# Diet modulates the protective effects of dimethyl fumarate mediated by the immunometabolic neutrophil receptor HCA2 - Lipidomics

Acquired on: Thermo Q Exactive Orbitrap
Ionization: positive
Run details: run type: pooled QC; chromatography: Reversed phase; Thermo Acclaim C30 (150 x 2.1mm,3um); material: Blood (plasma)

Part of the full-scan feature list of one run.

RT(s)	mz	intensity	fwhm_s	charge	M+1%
1125	685.612	4.6e5	23	-	-
1125	782.688	3.8e5	14	-	-
1128	1490.255	9.2e6	14	1	107
1128	1592.299	1.8e6	11	-	-
1128	465.392	1.5e6	14	1	30
1128	1485.301	1.5e6	11	1	132
1128	597.486	1.4e6	19	-	-
1128	1618.313	1.1e6	22	1	79
1128	923.764	8.4e5	34	1	66
1128	875.712	5.6e5	22	-	-
1128	845.717	2.8e5	20	-	-
1130	519.440	1.3e7	19	1	36
1130	1516.271	7.0e6	11	1	95
1130	814.690	4.6e6	17	1	60
1130	785.605	3.5e6	11	1	76
1130	1694.345	2.9e6	14	1	105
1130	636.664	2.2e6	11	1	43
1130	819.645	2.2e6	14	1	47
1130	1642.317	2.1e6	11	1	87
1130	577.518	1.4e6	22	1	38
1130	884.733	1.4e6	17	1	70
1130	1668.331	1.3e6	8	1	124
1130	806.695	8.9e5	11	-	-
1130	862.746	4.3e5	25	-	-
1130	1131.874	3.5e5	14	-	-
1133	1013.697	3.1e6	11	1	68
1133	963.681	3.1e6	14	1	74
1133	601.517	2.7e6	22	1	41
1133	575.502	2.4e6	14	1	40
1133	491.408	2.1e6	11	-	-
1133	1542.286	2.0e6	11	1	116
1133	633.578	1.7e6	11	1	44
1133	647.501	1.4e6	11	1	42
1133	984.775	1.2e6	11	1	58
1133	1034.789	1.2e6	8	-	-
1133	659.593	1.1e6	14	1	41
1133	811.621	9.0e5	11	1	66
1133	1721.364	7.7e5	11	-	-
1133	1380.223	7.0e5	11	-	-
1133	551.501	6.7e5	17	1	54
1133	1771.379	6.7e5	8	-	-
1133	773.665	5.7e5	11	-	-
1133	1156.885	5.3e5	22	1	72
1133	983.778	5.2e5	8	-	-
1133	909.694	3.6e5	24	1	85
1133	604.536	3.3e5	17	-	-
1133	784.582	3.3e5	32	-	-
1133	834.717	2.8e5	16	-	-
1133	937.667	2.4e5	14	-	-
1133	806.568	2.3e5	29	-	-
1136	685.551	5.9e5	14	-	-
1136	887.651	5.1e5	24	-	-
1136	832.711	3.2e5	32	-	-
1139	599.502	8.7e6	14	1	44
1139	1620.335	7.2e6	8	1	118
1139	799.680	6.8e6	11	1	48
1139	1568.303	2.5e6	11	1	110
1139	1746.378	1.8e6	14	1	113
1139	1594.314	1.3e6	19	1	109
1139	889.650	9.7e5	11	-	-
1139	857.732	9.3e5	11	-	-
1139	1796.394	8.3e5	11	1	107
1139	935.758	2.4e5	29	-	-
1141	837.635	6.0e6	11	1	58
1141	858.728	2.0e6	21	1	56
1141	1697.365	1.6e6	16	-	-
1141	711.567	1.1e6	11	-	-
1141	941.721	9.4e5	13	-	-
1141	700.657	4.7e5	14	-	-
1141	661.668	2.2e5	11	-	-
1144	936.764	1.6e6	16	1	59
1144	859.678	2.7e5	24	1	66
1147	866.722	1.3e7	26	1	63
1147	871.677	6.3e6	24	1	58
1147	1772.396	1.8e6	13	1	130
1147	1218.384	1.6e6	10	1	65
1147	1351.371	1.3e6	10	1	115
1147	1722.378	1.3e6	13	1	89
1147	1216.385	1.1e6	10	1	114
1147	1350.372	9.3e5	10	-	-
1147	481.424	8.5e5	10	-	-
1147	854.723	8.0e5	26	1	61
1147	1106.871	4.7e5	18	1	59
1147	1158.899	4.5e5	18	1	62
1147	1042.816	4.0e5	12	1	58
1147	1530.288	3.8e5	13	1	99
1147	888.655	2.8e5	18	-	-
1147	908.739	2.3e5	18	-	-
1149	840.706	1.2e7	10	1	62
1149	726.660	7.7e6	10	1	49
1149	989.697	7.6e6	12	1	66
1149	845.661	5.5e6	10	1	56
1149	752.675	5.4e6	10	1	55
1149	731.615	5.2e6	10	1	45
1149	1874.443	3.8e6	12	1	118
1149	757.631	3.3e6	13	1	51
1149	1010.790	2.7e6	12	1	64
1149	1924.458	2.2e6	7	1	137
1149	930.753	1.8e6	15	1	60
1149	901.727	1.8e6	12	1	79
1149	960.776	1.6e6	18	1	53
1149	509.456	1.6e6	10	1	45
1149	621.487	1.2e6	12	1	41
1149	1041.711	1.0e6	10	1	63
1149	1132.886	1.0e6	18	1	64
1149	1009.794	9.0e5	10	-	-
1149	1683.354	8.9e5	10	-	-
1149	935.708	7.7e5	15	1	56
1149	535.471	7.6e5	12	-	-
1149	904.738	7.3e5	26	-	-
1149	1177.686	7.1e5	7	1	74
1149	1632.333	6.8e5	10	1	95
1149	865.688	6.1e5	13	-	-
1149	1869.488	6.0e5	10	1	170
1149	689.584	5.0e5	18	1	46
1149	1822.405	4.6e5	7	1	117
1149	1127.670	4.3e5	13	1	54
1149	1709.366	4.2e5	10	-	-
1149	507.440	4.1e5	12	-	-
1149	861.636	4.0e5	10	-	-
1149	861.736	3.9e5	24	-	-
1149	1659.350	3.9e5	18	-	-
1149	954.753	3.7e5	24	-	-
1149	838.748	3.4e5	13	-	-
1149	1058.703	3.3e5	10	-	-
1149	828.707	3.2e5	29	-	-
1149	981.770	3.2e5	10	-	-
1149	1685.365	2.6e5	13	-	-
1149	909.743	2.5e5	21	-	-
1149	675.588	2.3e5	12	-	-
1149	812.731	2.2e5	10	-	-
1151	1018.781	3.0e6	10	1	75
1151	922.762	1.7e6	18	-	-
1151	1023.740	1.3e6	13	1	75
1151	735.568	1.2e6	16	1	61
1151	730.612	1.0e6	16	-	-
1151	1044.795	7.3e5	10	1	81
1151	1049.755	4.4e5	10	1	57
1151	1820.474	3.8e5	19	-	-
1151	1195.661	2.7e5	13	-	-
1151	716.878	2.2e5	29	-	-
1154	847.677	7.2e6	26	1	61
1154	571.471	1.6e6	16	1	37
1154	1798.409	1.4e6	18	1	105
1154	1848.424	5.9e5	15	1	146
1154	545.455	5.6e5	37	-	-
1154	863.651	4.8e5	18	1	51
1154	1040.801	2.7e5	21	-	-
1154	852.853	2.2e5	26	-	-
1156	897.694	1.3e7	14	1	64
1156	939.682	5.1e6	18	1	56
1156	1824.426	2.5e6	13	1	123
1156	778.691	2.2e6	21	1	48
1156	1774.406	2.0e6	23	1	119
1156	889.668	1.6e6	11	1	55
1156	783.646	1.3e6	16	1	57
1156	917.721	1.3e6	8	-	-
1156	913.668	1.1e6	11	1	61
1156	887.754	7.5e5	16	-	-
1156	962.780	7.1e5	29	1	63
1156	809.661	6.3e5	11	1	75
1156	853.718	2.7e5	11	-	-
1159	912.764	2.6e6	16	1	52
1159	804.706	1.4e6	29	1	52
1159	891.706	7.3e5	16	-	-
1159	685.551	2.9e5	11	-	-
1162	1776.423	5.8e6	11	1	112
1162	915.683	4.9e6	11	1	63
1162	1800.424	3.1e6	14	1	140
1162	1025.753	3.0e6	11	-	-
1162	1850.442	2.5e6	11	1	144
1162	936.775	1.9e6	13	1	61
1162	890.779	1.8e6	43	1	62
1162	1103.667	9.0e5	16	1	57
1162	1902.465	7.9e5	11	-	-
1162	885.694	6.0e5	11	1	61
1162	995.846	4.5e5	11	-	-
1162	617.513	2.7e5	21	-	-
1165	1826.441	1.3e7	11	1	129
1165	927.743	1.3e7	11	1	65
1165	1020.799	1.3e7	11	1	76
1165	597.487	1.2e7	14	1	39
1165	1871.502	8.8e6	16	1	118
1165	877.727	8.2e6	18	1	67
1165	986.789	6.1e6	13	1	67
1165	647.502	6.0e6	13	1	39
1165	1017.712	4.6e6	13	1	62
1165	1821.488	3.9e6	11	1	178
1165	985.793	3.2e6	11	-	-
1165	880.738	2.3e6	21	1	58
1165	956.766	1.8e6	13	1	72
1165	1927.474	1.5e6	11	-	-
1165	969.831	1.2e6	14	1	75
1165	1795.467	9.7e5	11	1	121
1165	1770.460	9.2e5	14	-	-
1165	1744.440	6.0e5	8	-	-
1165	864.764	5.7e5	34	-	-
1165	926.785	3.1e5	8	-	-
1167	944.670	8.3e6	11	1	60
1167	882.777	2.3e6	11	1	88
1167	1748.394	1.7e6	26	1	143
1167	1153.686	1.7e6	11	-	-
1167	886.748	1.3e6	31	-	-
1167	1015.715	8.7e5	13	1	68
1167	982.784	7.3e5	19	-	-
1167	543.439	5.0e5	14	-	-
1167	835.677	4.9e5	21	-	-
1170	999.739	1.2e7	15	1	65
1170	1698.379	1.1e7	11	1	115
1170	1672.363	9.2e6	13	1	120
1170	1693.425	4.6e6	11	1	123
1170	830.722	1.9e6	32	1	44
1170	916.793	1.8e6	68	1	51
1170	860.733	1.6e6	16	-	-
1170	1719.444	1.5e6	15	-	-
1170	872.749	1.2e6	16	-	-
1170	595.471	9.1e5	16	-	-
1173	1622.348	9.0e6	10	1	124
1173	787.620	5.8e6	10	1	51
1173	749.665	3.6e6	10	-	-
1173	1617.392	3.4e6	10	1	121
1173	1596.333	3.2e6	10	1	107
1173	369.350	2.8e6	13	1	32
1173	807.717	2.0e6	10	1	77
1173	1723.385	1.5e6	8	1	136
1173	852.715	1.3e6	29	-	-
1173	1563.284	1.0e6	10	-	-
1173	996.848	6.7e5	18	-	-
1175	439.377	9.4e6	10	1	28
1175	577.518	6.8e6	13	1	41
1175	761.604	5.2e6	10	1	50
1175	782.698	1.8e6	10	-	-
1175	1538.277	7.5e5	10	-	-
1175	1074.901	5.2e5	16	-	-
1178	1541.363	1.1e7	13	1	92
1178	856.737	8.1e6	19	1	75
1178	1674.376	8.0e6	16	1	108
1178	1567.378	5.4e6	13	1	102
1178	1643.411	4.7e6	16	1	111
1178	1669.420	3.2e6	16	1	105
1178	706.612	1.4e6	13	-	-
1178	861.694	1.3e6	19	1	55
1178	552.505	1.2e6	8	-	-
1178	711.568	1.2e6	16	1	47
1178	834.730	9.8e5	10	-	-
1178	911.709	9.6e5	32	1	52
1178	984.686	5.2e5	21	-	-
1180	903.742	1.2e7	13	1	62
1180	1572.333	1.0e7	13	1	116
1180	602.521	1.0e7	11	-	-
1180	932.768	1.0e7	13	1	68
1180	1726.409	9.7e6	13	1	110
1180	1700.393	9.7e6	11	1	126
1180	1598.349	9.3e6	11	1	113
1180	576.506	9.1e6	19	-	-
1180	906.753	8.8e6	13	1	57
1180	924.781	7.9e6	13	-	-
1180	1624.361	7.6e6	21	1	99
1180	941.697	5.6e6	16	1	79
1180	1721.454	5.0e6	13	1	102
1180	801.696	4.9e6	11	1	72
1180	1695.442	4.7e6	11	1	103
1180	1593.395	4.4e6	11	1	121
1180	962.790	3.7e6	16	-	-
1180	993.712	3.7e6	16	1	56
1180	839.651	3.1e6	8	-	-
1180	1619.405	3.1e6	21	1	114
1180	1750.404	2.5e6	11	1	145
1180	1874.519	2.5e6	11	-	-
1180	937.723	1.6e6	11	1	55
1180	1771.472	1.5e6	11	1	150
1180	862.748	1.3e6	13	1	71
1180	775.679	1.2e6	13	-	-
1180	964.794	1.1e6	27	1	62
1180	1746.461	9.8e5	19	-	-
1180	1047.818	8.1e5	13	-	-
1180	673.518	6.5e5	13	-	-
1183	1001.752	6.2e6	40	1	68
1183	1879.476	4.4e6	16	-	-
1183	1777.428	3.9e6	13	-	-
1183	1824.507	3.9e6	14	-	-
1183	991.713	3.3e6	14	1	70
1183	958.785	3.2e6	27	1	78
1183	971.891	1.3e6	11	-	-
1183	1129.686	1.3e6	11	-	-
1183	1043.728	8.6e5	11	-	-
1183	1197.674	5.9e5	11	-	-
1186	1752.424	8.4e6	17	1	110
1186	827.712	7.8e6	17	1	62
1186	1651.381	7.5e6	16	1	51
1186	1676.391	7.2e6	19	1	99
1186	1828.457	6.2e6	16	1	110
1186	1803.446	5.6e6	14	-	-
1186	1747.469	3.9e6	14	1	111
1186	1671.437	2.7e6	21	1	118
1186	865.666	2.6e6	11	-	-
1186	1797.488	2.1e6	19	1	108
1186	1012.808	1.9e6	14	1	77
1186	545.455	1.6e6	17	-	-
1186	918.809	1.6e6	30	1	49
1186	892.792	1.5e6	14	1	51
1189	1728.424	1.1e7	22	1	103
1189	1778.437	8.3e6	14	1	119
1189	621.487	2.1e6	16	-	-
1191	1723.470	5.9e6	25	1	115
1191	914.778	2.7e6	19	1	59
1191	871.828	1.1e6	22	-	-
1191	617.513	1.1e6	22	-	-
1194	780.707	1.3e7	14	1	51
1194	917.696	1.1e7	11	-	-
1194	882.754	1.0e7	16	1	55
1194	938.791	8.1e6	14	1	58
1194	969.713	6.4e6	19	1	54
1194	937.793	4.6e6	14	-	-
1194	571.471	3.4e6	16	1	40
1194	1105.684	3.0e6	11	-	-
1194	785.661	2.6e6	14	1	60
1194	919.700	2.3e6	11	-	-
1194	888.765	1.9e6	22	1	48
1194	1665.403	1.7e6	11	-	-
1194	759.646	1.6e6	14	1	53
1194	1173.673	1.4e6	11	-	-
1194	914.730	1.2e6	16	-	-
1194	887.710	1.2e6	25	-	-
1194	509.455	1.1e6	16	-	-
1194	861.737	1.1e6	25	-	-
1194	985.802	9.1e5	16	-	-
1194	535.472	8.5e5	22	-	-
1197	1749.487	1.2e7	16	1	134
1197	754.690	1.0e7	14	1	51
1197	649.518	5.7e6	27	1	41
1197	1048.912	1.9e6	8	-	-
1197	537.487	1.9e6	14	-	-
1197	1027.772	1.4e6	16	1	98
1197	1690.408	1.1e6	16	1	109
1197	960.684	9.0e5	14	-	-
1197	256.299	6.0e5	46	-	-
1199	647.502	1.0e7	16	1	48
1199	626.522	9.9e6	25	-	-
1199	806.722	9.1e6	19	1	56
1199	1880.489	8.2e6	11	1	104
1199	1854.467	7.5e6	11	1	131
1199	1849.522	7.2e6	14	1	118
1199	1875.537	5.8e6	11	1	140
1199	920.695	5.5e6	11	-	-
1199	920.674	5.3e6	11	-	-
1199	1773.487	4.9e6	25	1	130
1199	988.807	3.7e6	14	1	50
1199	1019.729	2.8e6	11	1	65
1199	871.846	2.0e6	22	-	-
1199	987.811	1.7e6	11	-	-
1199	1906.500	1.2e6	22	1	124
1199	1902.553	1.1e6	11	1	95
1199	1079.672	1.0e6	22	-	-
1202	832.738	1.2e7	22	1	66
1202	967.714	6.2e6	14	1	64
1202	941.699	4.1e6	14	-	-
1202	837.695	2.0e6	11	-	-
1202	1155.701	1.5e6	14	-	-
1202	811.677	1.4e6	16	1	76
1205	863.709	9.0e6	11	1	72
1205	1049.898	2.9e6	22	1	79
1205	1743.446	2.9e6	11	-	-
1205	587.503	2.1e6	17	-	-
1205	1768.456	2.1e6	11	-	-
1205	1716.425	2.1e6	11	1	107
1205	1793.462	1.7e6	16	-	-
1205	562.490	1.2e6	11	-	-
1205	1767.445	1.1e6	14	-	-
1208	1003.770	1.2e7	14	1	59
1208	889.725	6.3e6	14	1	63
1208	1075.914	4.1e6	19	1	70
1211	908.768	1.3e7	27	1	62
1211	934.784	1.3e7	19	1	64
1211	1833.491	1.1e7	11	-	-
1211	943.714	5.3e6	11	-	-
1211	1853.544	3.9e6	25	-	-
1211	995.732	3.5e6	14	1	73
1211	964.809	2.9e6	14	1	69
1211	1878.550	2.8e6	19	1	102
1213	1647.443	6.5e6	11	1	125
1213	960.799	5.7e6	16	1	58
1213	1023.884	1.1e6	17	-	-
1216	467.409	1.0e7	8	-	-
1216	867.678	2.9e6	11	-	-
1219	829.728	1.2e7	11	1	52
1221	898.667	8.3e6	17	-	-
1221	519.440	3.5e6	11	-	-
1224	1829.551	1.1e7	14	1	133
1224	899.881	1.0e7	11	-	-
1224	940.807	6.1e6	20	1	58
1224	914.793	5.8e6	14	1	56
1224	893.701	4.8e6	16	1	70
1224	1854.555	2.4e6	22	1	148
1227	649.518	9.0e6	17	1	51
1227	1834.501	7.4e6	19	1	123
1227	919.714	4.2e6	22	1	59
1227	971.729	4.0e6	20	1	53
1227	946.717	2.2e6	11	-	-
1230	782.723	1.2e7	14	1	60
